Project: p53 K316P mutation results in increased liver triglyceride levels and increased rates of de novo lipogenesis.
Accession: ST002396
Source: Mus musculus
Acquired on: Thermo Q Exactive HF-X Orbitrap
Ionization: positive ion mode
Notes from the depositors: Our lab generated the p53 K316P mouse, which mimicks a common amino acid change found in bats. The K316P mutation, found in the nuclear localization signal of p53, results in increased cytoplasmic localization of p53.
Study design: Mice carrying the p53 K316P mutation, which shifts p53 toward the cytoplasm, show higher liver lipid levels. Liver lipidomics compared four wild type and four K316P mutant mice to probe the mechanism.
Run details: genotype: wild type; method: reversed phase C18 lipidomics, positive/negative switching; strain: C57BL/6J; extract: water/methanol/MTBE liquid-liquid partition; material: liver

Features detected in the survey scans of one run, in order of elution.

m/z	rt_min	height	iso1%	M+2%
273.258	14.58	8.0e6	-	-
663.454	14.58	5.9e6	-	-
613.554	14.58	4.6e6	-	-
561.487	14.58	4.2e6	-	-
990.849	14.58	4.1e6	83	-
1009.820	14.58	3.9e6	-	-
782.569	14.58	3.9e6	-	-
939.774	14.58	3.5e6	-	-
585.524	14.58	3.4e6	-	-
282.279	14.58	2.1e6	-	-
842.833	14.60	2.2e7	72	-
948.749	14.60	1.7e7	-	-
809.737	14.60	7.3e6	-	-
341.305	14.60	6.5e6	-	-
967.852	14.60	5.3e6	-	-
913.761	14.60	5.2e6	-	-
338.342	14.60	4.6e6	-	-
247.242	14.60	4.2e6	-	-
945.781	14.60	3.6e6	-	-
810.601	14.60	3.6e6	-	-
340.394	14.60	2.0e6	-	-
787.754	14.62	3.3e7	52	-
804.780	14.62	1.3e7	-	-
1090.760	14.62	5.8e6	-	-
269.226	14.62	5.3e6	-	-
969.866	14.62	3.8e6	-	-
678.554	14.62	2.8e6	-	-
1721.470	14.64	2.8e7	126	98
752.748	14.64	2.1e7	-	-
960.893	14.67	3.1e7	64	-
841.766	14.67	7.7e6	57	-
265.253	14.67	5.1e6	-	-
657.582	14.69	2.3e7	51	-
1787.602	14.69	2.0e7	114	79
340.293	14.69	4.0e6	-	-
920.861	14.71	1.3e7	65	-
1683.539	14.71	1.2e7	105	-
218.670	14.71	1.2e7	-	-
833.758	14.71	5.1e6	-	-
933.865	14.71	4.5e6	-	-
1740.524	14.73	3.0e7	95	61
1766.539	14.73	2.4e7	121	81
1714.510	14.73	1.4e7	137	99
871.717	14.73	9.4e6	77	-
1067.949	14.73	7.9e6	-	-
1813.615	14.73	5.3e6	143	100
923.746	14.75	3.2e7	68	28
972.897	14.75	2.7e7	68	-
986.910	14.75	2.0e7	72	-
867.780	14.75	1.7e7	61	-
884.811	14.75	1.5e7	-	-
1792.558	14.75	1.4e7	134	73
1661.503	14.75	1.4e7	126	92
893.795	14.75	1.1e7	80	-
611.540	14.75	9.7e6	36	-
1030.878	14.75	9.4e6	79	-
829.727	14.75	8.1e6	63	-
1660.498	14.75	7.6e6	-	-
630.618	14.75	2.7e6	-	-
949.762	14.78	2.3e7	52	-
998.911	14.78	1.2e7	83	-
681.582	14.78	1.1e7	-	-
983.809	14.78	1.0e7	65	-
1818.577	14.78	7.8e6	113	-
889.764	14.78	7.3e6	-	-
935.882	14.78	4.0e6	-	-
945.783	14.78	3.8e6	-	-
1005.869	14.80	2.3e7	-	-
957.791	14.80	1.5e7	55	-
1794.477	14.80	1.5e7	171	-
858.794	14.80	1.1e7	-	-
1012.927	14.80	9.3e6	87	-
775.753	14.80	8.0e6	77	-
649.519	14.80	5.2e6	52	-
1150.995	14.80	5.1e6	61	-
1177.010	14.80	3.8e6	75	-
944.773	14.80	3.5e6	-	-
1765.531	14.80	2.9e6	-	-
1009.820	14.80	2.2e6	-	-
807.575	14.80	1.6e6	-	-
645.582	14.82	8.6e6	47	-
749.738	14.82	8.4e6	61	-
679.567	14.82	6.7e6	67	-
895.715	14.82	5.4e6	65	-
1024.928	14.82	5.4e6	65	-
597.489	14.82	5.0e6	51	-
1038.945	14.82	4.6e6	70	-
1124.981	14.82	3.8e6	-	-
524.476	14.82	2.7e6	-	-
787.604	14.82	2.5e6	-	-
340.394	14.82	2.4e6	-	-
1010.826	14.82	2.4e6	-	-
1050.943	14.82	2.2e6	-	-
996.896	14.82	2.1e6	-	-
879.742	14.84	3.0e7	61	-
865.762	14.84	2.3e7	61	-
877.729	14.84	1.5e7	53	-
975.778	14.84	1.3e7	56	-
843.780	14.84	9.7e6	75	-
948.802	14.84	9.3e6	-	-
643.567	14.84	8.3e6	41	-
947.797	14.84	7.1e6	-	-
846.755	14.84	7.0e6	60	-
853.730	14.84	6.6e6	-	-
901.730	14.84	5.3e6	-	-
535.509	14.84	4.1e6	-	-
624.507	14.84	3.8e6	-	-
965.841	14.84	3.5e6	-	-
990.852	14.84	3.3e6	-	-
1754.544	14.84	3.2e6	166	-
707.597	14.84	3.2e6	-	-
768.555	14.84	3.2e6	-	-
1780.558	14.84	3.2e6	76	-
974.821	14.84	2.6e6	-	-
919.716	14.84	2.4e6	-	-
783.575	14.84	2.3e6	71	-
823.759	14.84	2.2e6	-	-
565.520	14.87	3.2e7	44	-
922.787	14.87	3.0e7	46	-
921.785	14.87	2.8e7	-	-
619.566	14.87	2.7e7	41	-
870.756	14.87	2.0e7	44	-
869.757	14.87	1.5e7	-	-
985.820	14.87	1.5e7	66	-
589.520	14.87	1.2e7	41	-
968.864	14.87	1.1e7	64	-
963.840	14.87	1.1e7	-	-
966.847	14.87	8.5e6	-	-
911.747	14.87	8.5e6	57	-
1501.417	14.87	7.7e6	91	61
1734.519	14.87	7.6e6	143	-
243.288	14.87	6.9e6	-	-
615.537	14.87	6.3e6	-	-
1011.836	14.87	5.1e6	68	-
904.745	14.87	5.0e6	-	-
550.629	14.87	4.1e6	-	-
1001.791	14.87	4.0e6	72	-
1449.982	14.87	3.5e6	84	97
893.702	14.87	3.1e6	51	-
1185.845	14.87	3.0e6	-	-
564.507	14.87	2.3e6	-	-
820.740	14.87	2.2e6	-	-
827.715	14.87	1.7e6	-	-
589.556	14.89	3.4e7	45	-
537.524	14.89	3.3e7	36	7
886.824	14.89	2.8e7	63	-
838.787	14.89	2.4e7	62	15
834.792	14.89	2.0e7	57	-
936.844	14.89	1.8e7	-	-
910.825	14.89	1.7e7	-	-
839.747	14.89	1.6e7	54	-
891.777	14.89	1.3e7	56	-
896.879	14.89	1.1e7	66	-
1126.996	14.89	1.1e7	73	-
652.538	14.89	5.0e6	-	-
962.854	14.89	4.7e6	-	-
537.489	14.89	4.5e6	-	-
992.863	14.89	4.2e6	-	-
927.742	14.89	3.0e6	-	-
915.895	14.89	2.2e6	-	-
1018.882	14.89	1.9e6	-	-
794.724	14.89	1.6e6	-	-
870.864	14.91	3.2e7	65	24
941.793	14.91	8.3e6	70	-
888.873	14.91	6.7e6	-	-
397.383	14.91	3.8e6	-	-
844.744	14.91	3.7e6	-	-
1100.979	14.91	3.6e6	84	-
496.445	14.91	3.6e6	-	-
1331.228	14.91	3.1e6	-	-
967.805	14.91	2.4e6	-	-
856.791	14.91	2.1e6	-	-
1157.967	14.91	1.8e6	-	-
1798.229	14.91	1.8e6	-	-
806.796	14.94	2.4e7	60	21
811.753	14.94	1.9e7	52	-
1868.503	14.94	1.5e7	175	-
915.778	14.94	9.1e6	-	-
637.556	14.94	5.3e6	-	-
356.389	14.94	4.2e6	-	-
854.731	14.94	4.0e6	-	-
269.227	14.94	2.6e6	-	-
796.740	14.94	2.5e6	-	-
642.590	14.94	1.6e6	-	-
785.736	14.96	3.1e7	53	20
912.841	14.96	2.9e7	-	-
243.211	14.96	1.2e7	-	-
257.226	14.96	1.1e7	-	-
287.273	14.96	8.6e6	-	-
639.571	14.96	8.6e6	50	-
850.857	14.96	5.2e6	68	-
273.258	14.96	4.6e6	-	-
203.180	14.96	3.8e6	-	-
864.875	14.96	3.1e6	-	-
738.733	14.96	3.0e6	-	-
1293.219	14.98	3.2e7	109	49
895.812	14.98	1.9e7	55	-
1298.174	14.98	1.6e7	100	47
613.554	14.98	1.5e7	48	-
869.796	14.98	1.4e7	61	-
